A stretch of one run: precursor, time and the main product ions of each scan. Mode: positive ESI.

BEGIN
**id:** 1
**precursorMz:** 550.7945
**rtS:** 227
m/e	Intensity
136.0754	71
183.1491	37
213.0860	90
217.1325	47
230.1132	999
231.1161	115
235.1441	144
245.1274	67
252.1344	42
263.1394	71
337.2243	150
338.2271	37
360.1920	38
365.2177	194
366.2214	43
399.2010	45
END

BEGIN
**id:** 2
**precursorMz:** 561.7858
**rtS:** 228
m/e	Intensity
116.0726	64
120.0675	72
136.0745	667
171.1459	59
199.1091	85
199.1456	55
213.0862	77
215.1425	77
217.1335	599
218.1386	112
227.1044	125
229.1540	118
230.1155	999
231.1150	67
235.1439	667
236.1470	183
244.1271	73
245.1262	363
246.1311	70
263.1381	255
337.2234	156
342.1887	64
346.1576	149
360.1954	155
365.2143	122
366.2196	61
430.7190	111
455.2680	94
END

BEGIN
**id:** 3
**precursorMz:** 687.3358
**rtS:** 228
m/e	Intensity
169.1357	78
197.1274	77
201.1228	58
212.1002	139
213.1235	102
214.1237	46
215.1390	71
217.0839	180
226.1197	55
229.1539	999
230.1124	93
230.1552	113
244.1287	79
245.1263	46
247.1034	53
288.1191	185
309.1459	64
312.1893	236
313.1876	50
341.1828	76
343.1931	44
344.1844	47
415.2125	45
440.2507	265
454.2438	48
553.3224	47
619.2697	82
684.3687	45
END

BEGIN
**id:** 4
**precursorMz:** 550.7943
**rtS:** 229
m/e	Intensity
133.0602	37
136.0759	102
155.0810	42
183.1491	55
213.0866	99
217.1334	83
230.1133	999
231.1163	108
235.1438	153
236.1467	31
245.1284	79
252.1340	55
263.1393	84
337.2235	189
338.2268	47
365.2181	197
366.2211	36
399.2015	38
END

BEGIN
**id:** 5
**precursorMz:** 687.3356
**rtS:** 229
m/e	Intensity
183.1477	32
212.1027	99
217.0826	110
229.1544	999
230.1577	123
288.1190	115
343.1977	46
423.2239	34
440.2498	387
441.2523	94
534.2224	37
601.2621	34
619.2707	44
647.3025	33
END

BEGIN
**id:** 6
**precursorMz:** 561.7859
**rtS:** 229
m/e	Intensity
130.0487	66
133.0596	105
136.0764	709
171.1469	60
183.1466	51
199.1447	63
213.0890	101
215.1423	75
217.1324	707
227.1053	120
229.1547	60
230.1142	918
231.1211	79
235.1427	999
236.1474	232
244.1269	111
245.1269	577
246.1327	72
263.1397	472
264.1421	88
360.1935	117
361.1975	76
365.2191	148
399.2050	71
430.7230	97
431.2169	99
431.7259	50
519.2575	64
END

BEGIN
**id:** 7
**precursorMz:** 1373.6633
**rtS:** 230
m/e	Intensity
361.1832	32
428.2122	27
440.2470	155
441.2458	34
487.2002	34
527.2703	35
553.3403	57
663.3109	35
668.3527	27
821.3015	27
916.4123	56
934.4155	167
935.4197	138
936.4176	41
1023.4087	30
1373.6528	999
END

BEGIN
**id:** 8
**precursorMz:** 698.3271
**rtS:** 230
m/e	Intensity
116.0714	64
189.0876	37
212.1015	59
213.1223	39
217.0827	286
229.1548	999
230.1138	65
230.1593	111
244.1310	49
245.1117	41
288.1169	200
326.2090	75
344.2053	43
365.1779	91
383.2220	40
385.1772	37
440.2505	255
441.2566	62
462.2329	71
554.7775	31
555.2657	32
601.2642	42
619.2639	39
END

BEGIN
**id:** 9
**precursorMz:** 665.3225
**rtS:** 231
m/e	Intensity
86.0970	90
127.0858	90
183.1508	162
195.0743	92
203.0998	111
211.1444	83
212.1040	121
213.1473	108
215.1423	122
217.0832	89
229.1554	999
230.1133	372
244.1331	284
300.1597	84
309.1386	82
323.1778	131
326.2052	216
343.1975	121
361.1963	88
383.2271	89
423.2445	88
439.2963	360
440.2523	376
482.2253	86
575.2407	120
622.0314	157
663.3084	451
665.3209	134
END

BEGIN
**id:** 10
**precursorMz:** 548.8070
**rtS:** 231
m/e	Intensity
136.0749	93
155.0806	36
183.1503	47
213.0874	100
217.1333	58
230.1136	999
231.1159	97
235.1441	140
245.1275	86
252.1325	44
263.1378	91
337.2235	215
338.2274	36
360.1923	32
365.2173	224
366.2227	37
399.2032	41
END

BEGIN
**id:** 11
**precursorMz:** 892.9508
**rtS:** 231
m/e	Intensity
213.1264	75
214.1223	42
215.1416	71
230.1137	93
323.1714	145
324.1732	37
331.1659	44
428.2119	999
429.2190	169
440.2462	55
453.2553	34
489.2527	32
575.2723	82
576.2734	56
684.3480	94
685.3500	48
706.3320	66
889.4288	59
890.4335	47
892.9564	36
END

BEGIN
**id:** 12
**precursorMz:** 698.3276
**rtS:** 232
m/e	Intensity
86.0940	56
116.0717	106
171.0795	54
183.1516	57
186.1213	82
212.1050	167
213.1149	63
215.1401	73
217.0822	259
229.1217	55
229.1542	999
230.1116	177
230.1576	110
244.1310	140
245.1122	83
245.1335	58
271.1387	90
288.1195	147
326.2068	115
357.2171	58
365.1858	70
389.1810	58
410.2027	55
415.2142	57
428.2035	58
440.2505	213
442.2560	61
462.2340	115
END

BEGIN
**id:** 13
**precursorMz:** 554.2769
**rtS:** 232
m/e	Intensity
116.0711	119
136.0740	122
155.0834	38
183.1481	88
211.1457	30
213.0875	114
215.1387	33
217.1336	69
229.1572	49
230.1132	999
231.1154	280
232.1210	50
233.1265	46
235.1441	146
245.1299	95
246.1323	42
252.1329	83
263.1382	77
264.1385	54
337.2242	165
338.2239	68
360.1908	41
365.2185	220
366.2173	36
399.2031	38
400.2052	54
END

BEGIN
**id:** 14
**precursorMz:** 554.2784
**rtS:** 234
m/e	Intensity
116.0704	115
136.0741	187
137.0793	50
155.0811	48
183.1497	101
211.1448	34
213.0887	58
217.1328	92
229.1574	119
230.1128	999
231.1185	167
232.1199	43
233.1301	34
235.1416	100
245.1273	111
246.1338	34
252.1340	63
261.1224	34
263.1405	114
326.2096	34
337.2234	201
338.2239	92
360.1886	32
365.2158	157
366.2157	92
367.2220	46
399.2076	66
END

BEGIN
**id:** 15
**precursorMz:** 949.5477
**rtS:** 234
m/e	Intensity
213.1241	999
214.1269	159
230.1129	60
244.1272	87
245.1139	52
312.2003	37
516.2896	44
653.3591	107
654.3530	37
946.5172	39
END

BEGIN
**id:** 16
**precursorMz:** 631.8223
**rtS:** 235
m/e	Intensity
183.1498	30
195.1099	34
211.1432	38
213.0889	78
213.1228	179
217.1315	83
229.1554	147
230.1125	999
231.1146	159
244.1293	75
245.1322	60
277.1547	34
287.1413	36
302.1522	37
307.1566	31
337.2193	131
338.2292	36
365.2160	226
399.1967	53
401.2129	76
609.3427	85
629.3644	83
END

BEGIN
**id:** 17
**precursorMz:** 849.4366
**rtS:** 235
m/e	Intensity
164.0781	35
195.1061	30
205.1142	36
219.1313	39
226.1169	35
229.1198	62
229.1588	32
230.1128	83
244.1273	78
246.1450	56
251.1212	32
310.1499	30
329.2246	31
340.1215	42
341.1804	999
342.1839	230
344.1973	40
402.1464	33
441.2552	37
488.2458	104
502.2059	33
527.2776	37
618.1241	32
620.2940	52
628.3140	35
738.3816	31
846.4366	42
847.4437	46
END

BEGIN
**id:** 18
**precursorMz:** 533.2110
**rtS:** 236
m/e	Intensity
101.0284	31
104.0532	58
117.0783	30
127.0857	81
146.0264	676
183.1481	130
184.1063	66
195.0753	73
211.1430	43
215.1344	42
229.0628	173
229.0992	49
229.1541	999
230.0612	74
230.1587	194
243.1067	42
244.0796	31
244.1281	63
244.1694	32
245.1188	37
277.0690	180
278.0779	30
363.1707	35
401.1148	31
END

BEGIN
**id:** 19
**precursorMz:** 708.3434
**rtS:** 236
m/e	Intensity
147.0761	78
211.1425	85
212.1037	117
212.1327	76
213.0849	89
214.1247	85
215.1389	103
217.1371	82
229.1543	999
230.1105	260
230.1581	223
244.1323	163
245.1188	197
259.0899	110
296.1564	82
312.1826	74
327.2034	68
330.1240	196
331.1576	89
341.1918	66
344.1776	77
391.1588	74
428.2126	104
440.2475	342
441.2605	81
583.3242	80
647.2990	89
651.7971	67
END

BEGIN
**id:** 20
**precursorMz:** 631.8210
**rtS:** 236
m/e	Intensity
133.0607	123
211.1515	89
212.1037	89
213.0868	108
213.1255	254
214.1250	172
215.1395	180
217.1309	188
226.1114	139
229.1551	600
230.1137	999
230.1617	106
239.1193	90
244.1248	99
245.1204	174
256.1683	103
259.1513	89
275.1511	92
326.2094	89
337.2194	198
360.1857	94
365.2263	103
383.2333	109
389.1713	89
515.2921	144
532.2432	91
609.3384	93
622.0336	208
END

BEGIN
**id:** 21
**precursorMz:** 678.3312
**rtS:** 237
m/e	Intensity
116.0680	84
120.0658	69
147.0712	90
157.1015	67
183.1487	59
185.0913	115
199.0710	121
212.1063	159
213.1233	383
215.1339	91
229.1531	999
230.1100	120
230.1614	177
244.1296	142
245.1310	94
263.1339	95
270.1072	277
295.1870	69
309.1465	63
326.1998	70
341.1822	59
428.2221	63
440.2463	373
454.1871	73
534.2168	65
535.2200	61
583.2468	95
647.3049	85
END

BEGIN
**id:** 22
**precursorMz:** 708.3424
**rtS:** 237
m/e	Intensity
186.1253	103
212.1015	155
212.1440	79
213.1197	57
214.1196	95
229.1543	999
230.1164	270
230.1584	66
231.1134	71
244.1330	129
259.0927	163
302.1369	57
314.1714	69
323.1692	118
326.2106	100
330.1291	139
331.1618	71
343.2033	99
344.1847	102
428.2080	327
440.2491	321
441.2537	126
553.3374	63
566.2108	63
611.3192	53
647.3001	75
705.3305	94
706.2889	78
END

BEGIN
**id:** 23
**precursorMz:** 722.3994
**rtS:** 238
m/e	Intensity
136.0760	82
183.1461	89
184.1106	95
185.0896	76
212.1014	181
213.0845	121
215.1367	100
226.1180	113
229.1244	91
229.1548	999
230.1125	178
230.1623	126
233.1043	180
241.0790	85
244.1297	341
245.1205	139
251.1264	85
263.1382	80
284.1255	90
326.1660	80
360.1432	97
377.2132	77
428.2135	186
440.2542	203
468.2475	109
534.2250	265
609.3097	127
722.3991	857
END

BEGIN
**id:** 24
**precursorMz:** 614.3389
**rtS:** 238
m/e	Intensity
116.0716	179
120.0807	78
148.0604	72
166.0853	80
200.1360	121
201.1235	75
205.1148	77
213.1219	212
215.1379	105
227.1116	71
229.1528	341
230.1153	211
239.0825	160
241.1211	71
244.1274	316
245.1143	177
284.1525	86
287.1470	999
288.1531	131
326.1776	62
341.1754	128
381.1943	75
388.1871	187
389.1882	66
398.2208	95
611.3593	62
612.3519	179
612.7419	64
END

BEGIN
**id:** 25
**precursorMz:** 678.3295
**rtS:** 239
m/e	Intensity
115.0883	71
116.0761	89
120.0846	84
199.0693	99
211.1476	147
212.0528	70
212.1005	214
213.1219	506
215.1380	218
229.1534	999
230.1082	208
244.1288	154
245.1121	108
270.1048	149
307.1169	90
323.1697	78
325.1359	92
326.2039	402
341.1879	155
353.1320	92
428.2120	81
439.2859	88
440.2559	226
468.2503	104
566.3142	88
634.3438	69
647.3034	153
678.3241	242
END

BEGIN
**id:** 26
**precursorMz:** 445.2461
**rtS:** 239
m/e	Intensity
114.0897	48
120.0786	45
136.0765	999
137.0792	73
155.0816	200
183.1525	104
217.1346	201
218.1413	52
229.1543	842
230.1569	134
231.1695	47
235.1429	283
236.1458	62
245.1274	92
246.1364	82
252.1377	97
254.1478	64
261.1217	52
263.1406	84
286.1760	246
326.1750	44
337.2192	45
342.1858	76
365.2192	59
371.2106	53
383.2278	420
385.2313	81
399.2050	310
END

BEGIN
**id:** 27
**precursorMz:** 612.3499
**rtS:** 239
m/e	Intensity
107.0502	35
112.0801	42
116.0684	41
171.1105	45
181.0969	81
183.1500	61
185.0887	38
197.1316	40
203.0923	54
213.0917	41
215.1355	91
217.1427	41
229.1199	45
229.1556	120
230.1125	64
244.0942	46
245.1247	48
247.1489	38
259.1551	312
260.1608	64
284.1247	47
287.1520	999
288.1513	164
317.1467	47
331.1740	36
491.2605	38
531.3095	37
612.3455	36
END

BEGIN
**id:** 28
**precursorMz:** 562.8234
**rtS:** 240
m/e	Intensity
118.0868	132
171.1493	459
172.1515	43
199.1071	344
199.1438	370
200.1103	45
200.1469	48
217.1339	54
227.1019	594
228.1065	63
229.1173	136
230.1166	48
245.1142	292
247.1273	90
292.1652	87
326.1707	203
340.6919	69
342.1799	189
344.1813	999
345.1854	176
427.2692	77
453.2125	45
454.2264	63
455.2646	298
456.2693	88
472.2917	148
486.2701	103
555.3304	108
END

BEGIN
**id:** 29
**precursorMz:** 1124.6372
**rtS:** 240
m/e	Intensity
342.1764	15
344.1846	15
455.2641	12
472.2400	57
583.3240	55
584.3173	16
585.3297	10
653.4049	19
781.4610	217
782.4637	112
783.4662	18
827.4282	19
828.4361	12
880.5300	14
926.4974	305
927.5010	148
928.5085	56
929.4934	11
1124.6354	999
END

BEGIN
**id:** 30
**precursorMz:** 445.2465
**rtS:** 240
m/e	Intensity
127.0853	45
136.0759	999
137.0804	51
155.0812	243
197.1255	60
217.1326	375
229.1537	793
230.1537	90
231.1616	36
235.1428	498
236.1497	83
245.1295	422
246.1320	36
252.1341	56
254.1487	65
263.1405	221
286.1766	191
287.1767	42
302.1495	64
337.2195	39
342.1815	56
360.1901	41
365.2184	73
372.2365	35
383.2271	478
384.2300	69
399.2048	243
400.2030	56
END

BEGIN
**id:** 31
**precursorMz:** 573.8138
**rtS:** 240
m/e	Intensity
118.0870	31
171.1497	423
172.1534	53
195.1124	34
199.1078	65
199.1440	322
200.1483	36
217.1338	44
227.1039	118
229.1530	50
230.1130	160
245.1230	39
302.1506	40
337.2251	37
344.1814	236
345.1859	54
365.2173	35
425.2149	50
426.2183	173
426.7198	68
455.2655	50
474.7440	999
475.2459	524
475.7475	189
END

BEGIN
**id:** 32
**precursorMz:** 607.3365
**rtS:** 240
m/e	Intensity
116.0706	84
136.0768	108
144.1103	40
171.1487	131
186.1253	42
199.1428	62
200.1392	40
213.1590	48
215.1416	53
217.1347	69
225.1551	42
229.1576	84
230.1118	999
231.1208	81
245.1335	113
246.1288	39
286.1812	39
326.2040	50
337.2245	107
344.1886	64
365.2159	166
366.2231	39
461.2010	47
473.2701	40
512.2781	41
583.3143	47
594.3292	86
605.2928	43
END

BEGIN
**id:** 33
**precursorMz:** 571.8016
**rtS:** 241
m/e	Intensity
171.1490	380
172.1520	37
199.1076	58
199.1436	275
227.1019	114
229.1565	38
230.1133	123
326.1696	37
342.1820	38
344.1807	331
345.1852	51
365.2163	32
425.2092	53
426.2172	151
426.7165	43
455.2634	48
474.7428	999
475.2456	477
475.7447	103
476.2454	31
END

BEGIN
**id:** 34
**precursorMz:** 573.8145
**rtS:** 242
m/e	Intensity
171.1491	448
172.1515	69
195.1149	52
199.1086	46
199.1437	393
200.1474	61
217.1330	46
227.1032	122
229.1568	34
230.1130	84
245.1185	55
302.1487	35
326.1693	32
342.1841	45
344.1812	232
345.1862	55
425.2097	75
425.7133	44
426.2164	157
426.7201	61
455.2652	48
474.7452	999
475.2452	551
475.7482	147
END

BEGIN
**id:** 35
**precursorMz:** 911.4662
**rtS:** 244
m/e	Intensity
184.0750	27
186.0879	36
212.0970	26
213.1273	31
219.1328	32
229.1239	29
229.1489	49
230.1195	49
231.1117	26
245.1163	76
261.1312	40
274.0876	73
298.1716	32
383.2176	39
427.2522	26
437.1874	29
439.2862	43
447.1839	34
474.2195	31
527.1807	27
528.3045	26
541.2368	30
579.3372	31
583.3133	33
717.9843	27
798.3562	39
909.5089	37
911.4675	999
END

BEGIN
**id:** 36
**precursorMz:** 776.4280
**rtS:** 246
m/e	Intensity
230.1113	88
245.1129	999
246.1156	99
331.1590	51
373.1696	32
395.2643	37
496.3080	30
583.3215	88
584.3213	44
626.3632	35
707.4062	51
725.4168	236
726.4184	113
727.4255	40
END

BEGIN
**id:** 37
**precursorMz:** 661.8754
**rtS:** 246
m/e	Intensity
230.1111	32
242.1487	32
245.1122	999
246.1167	138
397.2437	63
455.2663	32
496.3101	113
497.3190	38
583.3238	117
END

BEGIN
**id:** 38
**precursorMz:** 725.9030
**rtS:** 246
m/e	Intensity
101.0684	61
116.0689	49
187.1113	59
212.1059	40
215.1347	72
230.1145	70
231.1138	42
244.1293	99
245.1125	999
246.1173	99
247.1167	47
355.1640	56
360.1994	43
395.2647	72
408.2186	51
426.2393	45
428.2130	46
440.2472	46
472.3089	54
508.2903	73
555.3207	41
583.3329	103
584.3297	77
606.3596	60
624.3711	167
625.3832	62
699.6345	42
723.3542	40
END

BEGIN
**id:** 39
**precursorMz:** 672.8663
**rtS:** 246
m/e	Intensity
169.1338	54
183.1432	62
197.1267	111
199.1073	142
229.1533	219
230.1160	177
244.1299	97
245.1133	999
246.1144	131
296.1992	80
298.1796	169
298.2177	55
313.1739	55
325.1823	62
342.1793	65
376.2186	71
397.2461	166
410.2067	58
455.2711	66
473.2766	337
474.2897	146
496.3146	250
497.3140	57
497.3418	58
518.2963	57
583.3262	124
584.3246	77
613.2457	54
END

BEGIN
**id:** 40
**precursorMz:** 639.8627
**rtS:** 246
m/e	Intensity
83.0609	92
116.0683	92
120.0814	81
227.1077	87
229.1521	599
240.1304	74
244.1274	74
245.1116	999
254.1517	201
258.1426	74
261.1225	390
262.1273	238
263.1437	78
280.1376	74
296.1966	118
325.2250	94
326.2121	237
353.2208	173
358.2163	75
376.1874	346
377.1904	90
387.2373	83
452.2790	192
512.2970	74
583.3237	155
623.2978	72
630.9909	76
637.3398	88
END

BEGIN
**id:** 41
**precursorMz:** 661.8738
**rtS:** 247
m/e	Intensity
229.1536	42
230.1139	82
242.1492	56
245.1132	999
246.1173	143
302.1703	30
342.1833	40
344.1788	51
355.1651	33
397.2439	52
455.2750	35
468.3142	33
496.3102	168
497.3155	49
583.3200	64
584.3235	45
END

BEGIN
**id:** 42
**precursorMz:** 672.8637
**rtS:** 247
m/e	Intensity
136.0766	93
169.1320	100
199.1399	122
217.1342	71
227.1045	134
229.1600	171
230.1133	163
242.1486	93
244.1265	128
245.1117	999
246.1240	145
247.1234	106
248.1182	73
262.1145	60
263.1263	57
284.1624	66
298.1767	149
302.1754	97
303.1368	70
305.1287	69
331.1723	65
342.1750	91
397.2491	99
473.2778	805
474.2797	388
475.2766	102
496.3099	169
497.3066	69
END

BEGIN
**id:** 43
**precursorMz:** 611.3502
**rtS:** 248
m/e	Intensity
116.0683	45
120.0825	78
148.0628	76
169.1317	47
197.1291	65
199.1450	52
201.1237	154
212.1083	46
213.1227	46
215.1423	100
217.1463	44
227.1066	90
229.1514	71
230.1119	83
244.0902	47
244.1360	57
245.1133	999
246.1143	170
259.1554	44
296.1948	148
326.2088	87
342.1832	56
344.1760	53
355.1518	50
395.2619	117
583.3242	162
584.3279	78
603.2432	44
END

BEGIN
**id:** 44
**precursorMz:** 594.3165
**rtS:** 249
m/e	Intensity
94.0642	63
118.0893	49
120.0829	98
132.1011	92
158.0883	55
160.0554	52
182.0209	55
215.1116	48
215.1463	50
226.1283	52
227.1022	118
227.1776	71
229.1494	110
230.1126	111
230.1492	49
244.1290	308
245.1140	999
246.1159	103
269.1349	49
304.1087	70
314.1908	52
342.1824	178
356.1440	47
442.2796	55
455.2572	67
555.3346	71
583.3303	162
587.2767	49
END

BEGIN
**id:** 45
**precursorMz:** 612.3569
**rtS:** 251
m/e	Intensity
171.1489	371
197.1292	153
199.1086	197
199.1438	818
200.1471	174
201.1224	69
209.0908	63
217.1307	66
227.1023	509
229.1158	79
230.1121	69
245.1117	999
246.1165	75
247.1234	58
253.1885	58
259.1490	108
287.1502	169
296.1971	158
298.2113	200
326.1687	124
342.1795	156
344.1813	984
345.1828	144
395.2672	124
455.2680	133
472.2907	90
583.3240	348
584.3240	186
END

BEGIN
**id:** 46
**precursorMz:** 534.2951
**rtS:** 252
m/e	Intensity
110.0743	54
114.0911	140
116.0705	121
130.0503	50
148.0562	61
183.1509	76
185.1658	58
213.1642	130
215.1473	56
229.1560	59
241.1543	149
244.1297	73
245.1143	999
246.1114	57
326.2061	102
342.1800	288
356.1451	53
357.1577	62
413.0384	50
427.2678	212
431.1348	54
454.2607	58
455.2633	145
456.2732	52
473.2938	58
487.2647	65
496.1740	56
518.4302	56
END

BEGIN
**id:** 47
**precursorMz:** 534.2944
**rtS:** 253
m/e	Intensity
101.0695	161
120.0789	96
154.0511	45
157.1009	49
197.1254	46
199.1025	43
213.1605	179
214.1672	65
229.1546	178
241.1609	41
244.1295	49
245.1131	999
246.1199	230
263.1332	52
279.1341	42
306.1469	46
314.1277	41
326.2014	72
338.1413	50
342.1805	209
343.1855	52
355.1611	86
407.2271	43
427.2637	91
455.2682	140
486.2612	101
487.2817	50
496.2381	42
END

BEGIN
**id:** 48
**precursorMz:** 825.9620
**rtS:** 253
m/e	Intensity
227.1001	207
229.1562	46
230.1137	117
244.1317	46
245.1129	57
247.1333	57
302.1440	50
331.1614	51
338.1361	74
344.1824	999
345.1875	109
346.1885	48
360.1891	85
396.2718	54
472.2377	150
473.2573	48
509.2843	60
540.3277	47
583.3290	53
585.3329	43
609.3869	47
626.3463	93
697.4248	118
707.4135	77
708.4186	43
725.4242	399
726.4312	224
727.4173	60
END

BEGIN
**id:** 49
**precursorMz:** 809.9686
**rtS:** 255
m/e	Intensity
186.1268	37
213.1194	40
214.1220	56
227.1024	40
228.1385	56
230.1133	70
231.1174	38
245.1110	107
250.1117	34
263.1371	44
324.1310	34
331.1698	32
344.1886	69
345.1900	44
356.1395	35
357.2106	43
360.1930	999
361.1971	196
373.1933	40
392.2281	32
459.2597	87
460.2624	75
512.2785	32
584.3533	32
660.3372	32
805.3760	34
END

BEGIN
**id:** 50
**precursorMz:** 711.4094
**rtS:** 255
m/e	Intensity
199.1078	43
227.1019	224
229.1189	35
242.1464	30
247.1279	35
298.1739	50
344.1812	999
345.1844	196
397.2438	99
455.2648	32
468.3179	36
496.3118	252
497.3131	62
583.3226	125
584.3224	59
END

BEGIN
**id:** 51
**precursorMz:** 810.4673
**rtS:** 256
m/e	Intensity
197.1273	44
213.1281	44
215.1408	50
229.1507	125
230.1176	134
244.1292	61
245.1127	81
263.1381	131
308.1927	55
344.1865	89
360.1920	999
361.1953	225
389.1724	39
454.2311	36
459.2541	80
460.2589	37
480.2550	37
489.1812	40
501.7493	39
579.5562	47
730.3334	44
754.3555	37
END

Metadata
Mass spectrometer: maXis
Setting: bioreactor
Treatment: Cholic acid
Time: 1 h
Dataset: Bile Acid Bioreactor Samples
Keywords: Bile Acids
